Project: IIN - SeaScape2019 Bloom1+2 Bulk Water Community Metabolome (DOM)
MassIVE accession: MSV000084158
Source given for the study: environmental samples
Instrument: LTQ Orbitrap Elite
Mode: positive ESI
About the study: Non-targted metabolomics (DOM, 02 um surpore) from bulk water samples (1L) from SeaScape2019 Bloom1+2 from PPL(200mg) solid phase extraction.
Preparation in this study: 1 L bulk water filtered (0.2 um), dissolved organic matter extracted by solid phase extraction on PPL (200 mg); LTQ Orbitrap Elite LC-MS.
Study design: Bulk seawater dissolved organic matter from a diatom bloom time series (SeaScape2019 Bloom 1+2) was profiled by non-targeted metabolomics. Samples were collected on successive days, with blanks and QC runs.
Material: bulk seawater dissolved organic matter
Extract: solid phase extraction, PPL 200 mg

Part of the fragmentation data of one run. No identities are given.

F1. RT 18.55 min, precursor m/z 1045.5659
{(268.046, 2); (297.216, 4); (420.956, 3); (489.341, 3); (511.372, 3); (707.810, 3); (755.703, 2); (771.421, 9); (777.890, 3); (964.699, 5); (977.520, 3); (995.524, 16); (1013.542, 100); (1045.564, 12)}

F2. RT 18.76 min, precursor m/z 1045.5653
{(476.066, 5); (605.795, 5); (673.711, 4); (995.526, 16); (1009.045, 4); (1013.543, 100); (1045.569, 17)}

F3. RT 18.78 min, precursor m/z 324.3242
{(137.095, 1); (149.023, 1); (150.026, 1); (163.075, 1); (208.068, 1); (219.100, 2); (250.179, 3); (292.133, 1); (292.227, 1); (296.207, 1); (324.325, 100)}

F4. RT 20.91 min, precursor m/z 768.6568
{(97.101, 3); (111.116, 2); (126.055, 17); (184.073, 2); (348.324, 2); (376.320, 100); (377.324, 9); (768.658, 64)}

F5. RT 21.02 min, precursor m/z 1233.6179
{(319.150, 60); (409.147, 50); (427.158, 45); (435.233, 37); (445.164, 29); (525.230, 94); (543.239, 80); (597.286, 74); (615.296, 100); (616.296, 27); (731.384, 59); (1001.457, 29); (1117.533, 60); (1118.535, 33)}

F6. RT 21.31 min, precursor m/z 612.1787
{(91.057, 44); (167.055, 28); (239.094, 55); (240.095, 19); (241.091, 24); (285.009, 19); (299.061, 37); (300.062, 16); (301.059, 33); (355.069, 53); (356.070, 37); (357.067, 100); (375.077, 22); (420.992, 21)}

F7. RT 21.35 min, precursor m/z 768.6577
{(83.085, 2); (97.101, 2); (111.116, 2); (126.054, 17); (376.320, 100); (377.323, 6); (768.658, 67)}

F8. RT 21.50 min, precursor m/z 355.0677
{(73.046, 6); (91.057, 100); (93.036, 3); (109.067, 4); (114.073, 19); (268.977, 30); (285.009, 66); (286.988, 28); (303.019, 44); (304.999, 6); (339.037, 2); (355.069, 74)}

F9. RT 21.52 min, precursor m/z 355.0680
{(73.045, 6); (91.056, 100); (91.061, 13); (93.035, 3); (109.067, 5); (114.073, 22); (266.999, 3); (268.977, 37); (285.009, 74); (286.988, 29); (303.019, 52); (304.998, 7); (339.037, 4); (355.069, 81)}

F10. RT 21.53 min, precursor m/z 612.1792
{(91.057, 43); (167.055, 31); (239.094, 55); (240.095, 17); (241.091, 26); (285.008, 18); (299.061, 39); (300.061, 17); (301.058, 34); (355.069, 56); (356.069, 37); (357.067, 100); (375.078, 21); (420.992, 23)}

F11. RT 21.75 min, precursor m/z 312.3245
{(56.000, 1); (87.044, 1); (92.016, 1); (117.054, 1); (143.948, 1); (187.951, 1); (190.061, 1); (225.255, 1); (239.148, 1); (247.147, 1); (265.184, 1); (280.877, 1); (307.015, 1); (312.326, 100)}

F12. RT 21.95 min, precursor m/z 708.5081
{(71.085, 2); (262.252, 2); (327.079, 3); (328.080, 4); (329.082, 2); (439.202, 8); (454.220, 4); (455.223, 6); (495.264, 100); (551.326, 93); (581.363, 5); (607.388, 33); (663.454, 4)}
